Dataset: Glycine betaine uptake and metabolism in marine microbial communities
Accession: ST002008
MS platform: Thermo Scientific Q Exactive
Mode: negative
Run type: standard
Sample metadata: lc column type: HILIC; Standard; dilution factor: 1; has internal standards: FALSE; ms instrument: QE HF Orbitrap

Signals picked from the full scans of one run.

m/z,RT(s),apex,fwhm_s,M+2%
60.8695,59,7.9e5,10,-
111.0552,62,4.3e5,6,-
95.0239,62,3.3e5,5,-
74.0235,62,1.9e5,7,-
152.0457,62,1.1e5,6,-
92.0242,63,8.3e5,5,-
68.0130,63,5.1e5,6,-
99.0188,63,3.9e5,4,-
227.9111,63,2.1e5,15,-
93.0083,63,2.1e5,7,-
125.0346,63,1.8e5,8,-
137.0348,63,1.6e5,10,-
94.0286,64,1.0e5,5,-
61.9981,65,2.1e5,7,-
158.1259,65,9.6e4,8,-
61.0009,66,9.1e5,5,-
61.0030,66,2.9e5,9,-
96.9762,66,8.2e4,8,-
60.9572,67,2.2e5,17,-
122.9665,67,9.9e4,22,-
336.3276,68,1.3e5,12,-
101.0233,68,1.2e5,11,-
80.0105,69,9.5e4,8,-
87.0188,70,1.6e5,31,-
61.0174,71,6.9e5,7,-
60.8695,71,5.7e5,9,-
560.8760,71,1.9e5,21,-
203.0931,72,1.0e5,9,-
60.8695,74,5.0e5,7,-
188.9388,74,1.2e5,9,-
562.8737,74,1.0e5,10,-
213.0888,75,1.7e5,7,-
239.1401,75,1.3e5,17,-
239.1128,76,9.2e4,17,-
121.0508,77,8.9e5,4,-
157.0511,77,6.5e5,8,-
148.0507,77,6.4e5,8,-
133.0397,77,2.2e5,10,-
146.0238,77,1.1e5,8,-
100.0029,78,9.5e4,7,-
148.0507,81,8.9e5,4,-
147.0667,81,8.4e5,4,-
159.0668,81,8.2e5,6,-
123.0553,81,8.2e5,4,-
134.0350,81,8.1e5,4,-
150.0664,81,8.1e5,4,-
131.0353,81,7.9e5,7,-
136.0506,81,7.9e5,7,-
186.0780,81,7.7e5,5,-
82.0286,81,7.1e5,4,-
68.0130,81,7.0e5,4,-
118.0400,81,7.0e5,5,-
60.8695,81,6.5e5,10,-
81.0446,81,6.4e5,7,-
110.0348,81,6.1e5,4,-
66.0085,81,6.1e5,7,-
175.0618,81,5.5e5,8,-
111.0553,81,5.2e5,7,-
124.0506,81,5.0e5,4,-
144.0558,81,4.9e5,8,-
173.0825,81,4.8e5,8,-
122.0349,81,4.8e5,7,-
189.0776,81,4.6e5,7,-
95.0240,81,4.4e5,7,-
162.0665,81,4.4e5,5,-
138.0663,81,4.4e5,7,-
177.0775,81,4.3e5,7,-
134.0715,81,4.2e5,5,-
146.0715,81,4.0e5,9,-
121.0397,81,4.0e5,7,-
116.0244,81,3.9e5,4,-
108.0192,81,3.7e5,7,-
93.0082,81,3.7e5,6,-
123.0666,81,3.6e5,9,-
96.0556,81,3.4e5,8,-
135.0666,81,3.3e5,15,-
67.0290,81,3.0e5,14,-
225.0892,81,2.7e5,12,-
185.0826,81,2.3e5,15,-
160.0621,81,2.3e5,9,-
137.0347,81,2.2e5,11,-
129.0911,81,1.9e5,12,-
161.0460,81,1.9e5,9,-
125.0346,81,1.8e5,9,-
111.0189,81,1.7e5,25,-
174.0667,81,1.6e5,7,-
191.0934,81,1.5e5,11,-
60.9565,82,3.0e5,12,-
228.9317,82,1.8e5,40,-
165.0775,82,1.7e5,21,-
227.9069,82,1.3e5,6,-
72.9919,82,1.2e5,12,-
115.0025,82,1.1e5,11,-
61.0174,83,7.3e5,3,-
60.9731,84,1.3e5,8,-
61.0269,85,2.7e5,30,-
227.9032,85,2.2e5,27,-
178.9022,85,1.4e5,7,-
166.9567,85,8.6e4,11,-
154.0865,85,1.9e5,42,-
74.0235,86,1.4e5,7,-
99.0188,90,3.6e5,4,-
90.0086,90,3.1e5,6,-
89.0232,90,1.1e5,9,-
96.9763,90,8.6e4,7,-
145.0510,91,9.1e5,5,-
121.0509,91,8.0e5,5,-
148.0507,91,7.1e5,7,-
163.0617,91,5.7e5,6,-
157.0512,91,5.6e5,14,-
159.0668,91,4.4e5,7,-
172.0622,91,3.5e5,9,-
134.0714,91,2.2e5,9,-
135.0554,91,1.7e5,9,-
191.0934,91,1.7e5,9,-
102.0549,91,1.5e5,89,-
187.0619,91,1.4e5,9,-
185.0826,91,1.4e5,7,-
173.0461,91,1.3e5,4,-
61.0021,92,8.8e5,7,-
560.8758,94,1.8e5,11,-
227.8978,95,2.0e5,21,-
186.0780,97,4.7e5,12,-
118.0400,97,4.7e5,6,-
174.0778,97,1.9e5,7,-
239.1400,97,1.4e5,26,-
63.9995,97,1.4e5,7,-
121.0509,98,5.3e5,4,-
130.0401,98,4.3e5,4,-
146.9651,99,1.1e5,20,-
317.1397,100,3.1e5,5,-
297.1536,100,1.4e5,7,-
115.0390,100,9.0e4,8,-
311.1689,100,2.9e5,7,-
144.9639,101,1.7e5,8,-
265.1480,101,1.3e5,7,-
209.0674,102,1.0e5,5,-
251.0960,103,2.5e5,4,-
122.9665,104,9.1e4,8,-
162.9592,105,1.8e5,22,-
239.1288,105,1.8e5,5,-
97.0396,106,1.4e5,5,-
60.8695,107,6.4e5,14,-
247.1704,107,4.6e5,6,-
229.1444,107,1.4e5,13,-
245.9359,108,7.0e5,8,-
293.1760,108,6.8e5,10,-
118.9915,108,4.0e5,7,-
227.2015,108,1.8e5,12,-
80.0106,108,1.3e5,29,-
165.9783,109,4.2e5,8,-
201.1492,110,2.1e5,7,-
60.9736,110,1.2e5,5,-
221.1544,110,1.2e5,6,-
178.9023,111,8.4e4,8,-
185.1542,112,4.5e5,6,-
187.1334,112,4.3e5,8,-
333.2074,112,1.2e5,8,-
96.0079,112,1.2e5,16,-
61.0172,113,7.5e5,12,-
87.0076,113,1.3e5,44,-
337.2387,113,9.1e4,5,-
61.0017,114,8.9e5,6,-
253.1447,115,2.7e5,8,-
227.8928,115,2.2e5,13,-
209.1543,115,1.2e5,8,-
148.0506,116,8.1e5,5,-
133.0509,116,8.1e5,4,-
134.0350,116,7.1e5,4,-
147.0667,116,7.0e5,6,-
68.0130,116,6.9e5,7,-
81.0446,116,6.7e5,4,-
150.0664,116,6.6e5,5,-
159.0668,116,6.4e5,8,-
123.0553,116,5.8e5,10,-
124.0505,116,5.8e5,7,-
138.0661,116,5.0e5,6,-
110.0348,116,4.9e5,5,-
122.0349,116,4.8e5,6,-
111.0552,116,4.8e5,9,-
95.0239,116,4.3e5,9,-
173.0825,116,4.3e5,6,-
107.0239,116,4.1e5,4,-
172.0621,116,3.8e5,8,-
96.0556,116,3.6e5,16,-
97.0396,116,3.5e5,14,-
135.0666,116,3.2e5,8,-
149.0458,116,3.1e5,7,-
65.9972,116,3.0e5,22,-
190.0729,116,2.9e5,7,-
146.0713,116,2.9e5,21,-
162.0777,116,2.6e5,13,-
187.0618,116,2.2e5,5,-
125.0345,116,1.8e5,9,-
111.0189,116,1.7e5,20,-
174.0665,116,1.7e5,14,-
133.0397,116,1.5e5,7,-
336.3275,116,1.3e5,25,-
100.0029,116,8.4e4,8,-
117.0183,118,1.4e5,18,-
228.9316,118,1.1e5,9,-
231.9742,119,5.2e5,7,-
177.0914,119,1.6e5,6,-
60.9786,120,2.2e5,22,-
283.6371,120,1.2e5,16,-
281.2487,120,1.1e5,15,-
89.0232,120,1.1e5,12,-
283.6295,120,9.8e4,8,-
72.9919,121,1.5e5,12,-
61.0083,121,1.4e5,10,-
163.0617,122,8.3e5,7,-
215.0738,122,4.4e5,11,-
159.1018,122,3.7e5,8,-
214.0802,122,3.6e5,8,-
123.0665,122,3.5e5,7,-
108.0192,122,3.1e5,10,-
205.1594,122,2.3e5,15,-
121.0396,122,2.3e5,7,-
227.8884,122,2.2e5,17,-
213.9634,123,6.4e5,8,-
150.0664,123,6.0e5,6,-
133.0509,124,8.1e5,7,-
148.0507,124,8.1e5,5,-
159.0668,124,7.7e5,5,-
186.0780,124,6.9e5,7,-
198.0781,124,6.0e5,6,-
147.0667,124,5.9e5,6,-
144.0557,124,5.2e5,8,-
162.0664,124,4.8e5,8,-
175.0619,124,4.4e5,7,-
177.0775,124,4.2e5,8,-
225.0893,124,4.1e5,10,-
189.0776,124,4.0e5,15,-
116.0243,124,3.7e5,6,-
112.9845,124,3.7e5,9,-
172.0623,124,3.7e5,5,-
119.0604,124,2.5e5,16,-
239.1056,124,2.4e5,16,-
216.0887,124,2.1e5,21,-
185.0272,124,1.9e5,7,-
61.0046,126,3.0e5,39,-
61.0270,126,2.9e5,33,-
187.1333,126,1.7e5,4,-
351.2183,126,1.6e5,11,-
165.0401,127,3.6e5,7,-
560.8759,127,1.9e5,21,-
185.1176,127,1.8e5,19,-
122.9663,127,8.3e4,6,-
60.8695,128,6.7e5,6,-
82.0286,128,4.7e5,5,-
215.1649,128,1.7e5,8,-
128.0343,128,1.5e5,28,-
199.0065,129,2.1e5,6,-
61.0039,129,1.9e5,9,-
125.0346,129,9.5e4,7,-
145.0861,130,4.3e5,7,-
165.9631,131,8.0e5,6,-
120.0556,131,5.9e5,5,-
202.1233,131,9.1e5,6,-
90.0086,131,2.6e5,6,-
173.0825,131,2.4e5,14,-
137.0234,131,2.1e5,7,-
60.9780,131,1.7e5,10,-
205.1231,131,1.3e5,4,-
135.0554,131,1.2e5,7,-
187.0617,131,1.0e5,6,-
222.9698,131,9.6e4,9,-
180.0330,132,2.4e5,6,-
201.1492,132,2.4e5,6,-
175.0970,133,2.2e5,6,-
179.0343,133,1.9e5,5,-
87.0076,133,1.8e5,5,-
129.0547,133,1.8e5,18,-
96.9762,133,9.7e4,10,-
165.9784,134,4.5e5,6,-
245.1396,135,2.0e5,6,-
228.0698,135,9.6e4,13,-
242.1762,136,3.6e5,7,-
171.0114,136,2.2e5,7,-
115.0390,136,1.5e5,15,-
193.0502,137,3.1e5,13,-
139.0060,139,3.7e5,6,-
149.0599,139,3.2e5,5,-
61.0047,139,2.3e5,40,-
102.0549,139,1.3e5,11,-
171.1020,140,6.8e5,13,-
154.0866,140,2.1e5,30,-
80.0105,140,1.8e5,55,-
199.0971,141,2.7e5,6,-
227.8876,141,1.9e5,6,-
145.0510,142,6.8e5,4,-
105.0446,142,5.9e5,5,-
82.0286,142,3.8e5,13,-
149.0459,142,1.8e5,16,-
336.3277,142,1.6e5,17,-
123.9010,142,1.1e5,7,-
185.0823,142,1.0e5,8,-
183.1021,143,2.0e5,6,-
170.0814,143,3.8e5,7,-
187.1334,143,3.4e5,8,-
96.9762,143,1.3e5,6,-
96.0080,143,1.2e5,19,-
96.9589,144,4.0e5,19,-
239.1399,144,1.3e5,17,-
226.0542,145,3.3e5,201,-
238.1278,145,9.2e4,10,-
96.9686,145,8.3e4,10,-
159.1018,146,2.0e5,6,-
325.1857,146,1.9e5,18,-
135.0442,146,1.7e5,5,-
87.0076,146,1.4e5,17,-
74.0235,147,1.6e5,14,-
171.0668,148,4.6e5,5,-
147.0667,148,4.3e5,8,-
159.0668,148,3.7e5,7,-
135.0667,148,1.9e5,9,-
115.0390,149,1.4e5,5,-
65.0133,150,7.5e5,6,-
130.0401,150,6.9e5,5,-
121.0509,150,6.8e5,5,-
163.0617,150,6.4e5,5,-
133.0510,150,6.0e5,5,-
131.0353,150,5.6e5,6,-
148.0507,150,5.4e5,6,-
136.0506,150,5.1e5,6,-
134.0350,150,3.7e5,7,-
95.0239,150,3.4e5,7,-
173.0819,150,3.3e5,5,-
162.0779,150,2.9e5,8,-
146.0715,150,2.4e5,5,-
107.0240,150,1.9e5,7,-
281.1608,150,1.6e5,5,-
72.9919,150,1.2e5,9,-
150.0010,151,7.0e5,9,-
61.0098,152,1.8e5,29,-
237.1343,153,1.3e5,6,-
188.9389,153,1.1e5,10,-
100.0029,153,9.8e4,6,-
164.0345,154,2.1e5,13,-
122.9665,154,1.2e5,6,-
151.0393,154,1.0e5,7,-
149.0001,154,1.5e5,6,-
169.0864,154,1.5e5,9,-
228.9318,154,1.2e5,8,-
227.8833,155,2.3e5,29,-
173.1176,156,6.1e5,6,-
104.0164,157,6.8e5,5,-
185.0816,157,1.6e5,8,-
281.2485,158,1.2e5,13,-
88.0392,158,1.1e5,5,-
96.9763,158,1.1e5,24,-
60.8695,159,6.8e5,10,-
486.9221,159,2.3e5,4,-
123.9010,159,1.3e5,7,-
128.0344,159,9.3e4,6,-
513.3294,160,8.5e5,4,-
92.0204,160,8.1e5,5,-
93.0002,160,7.0e5,5,-
569.2647,160,5.9e5,4,-
487.3059,160,5.7e5,4,-
143.0704,160,3.3e5,4,-
187.0970,160,2.5e5,4,-
157.0861,160,2.5e5,4,-
161.0814,160,1.2e5,7,-
159.1019,161,8.1e5,4,-
243.1601,161,5.4e5,4,-
129.0547,161,4.9e5,4,-
117.0546,161,4.0e5,4,-
145.0861,161,2.0e5,5,-
288.1567,162,1.5e5,9,-
85.0283,164,3.8e5,11,-
87.0439,164,5.9e5,17,-
121.0508,164,4.1e5,6,-
130.0401,164,3.9e5,17,-
61.0271,165,2.7e5,6,-
157.0114,165,1.2e5,13,-
165.0186,166,4.1e5,19,-
213.0730,166,1.6e5,16,-
60.9819,167,8.0e5,5,-
133.9907,167,2.3e5,28,-
239.1128,167,9.4e4,9,-
339.9043,168,6.1e5,47,-
137.0347,168,2.0e5,34,-
138.0187,168,1.8e5,34,-
175.0619,168,1.7e5,13,-
122.9665,168,1.3e5,22,-
227.8814,169,1.5e5,12,-
194.9053,170,4.0e5,67,-
90.9702,170,1.1e5,11,-
97.0396,171,1.5e5,16,-
96.0556,171,1.2e5,7,-
87.0076,171,7.7e4,7,-
132.0557,172,7.8e5,7,-
60.8695,172,5.6e5,11,-
188.9388,173,1.3e5,39,-
61.0267,174,3.0e5,7,-
146.0239,174,1.0e5,7,-
239.1399,174,1.0e5,5,-
91.0290,175,8.0e5,11,-
82.0399,175,7.9e5,6,-
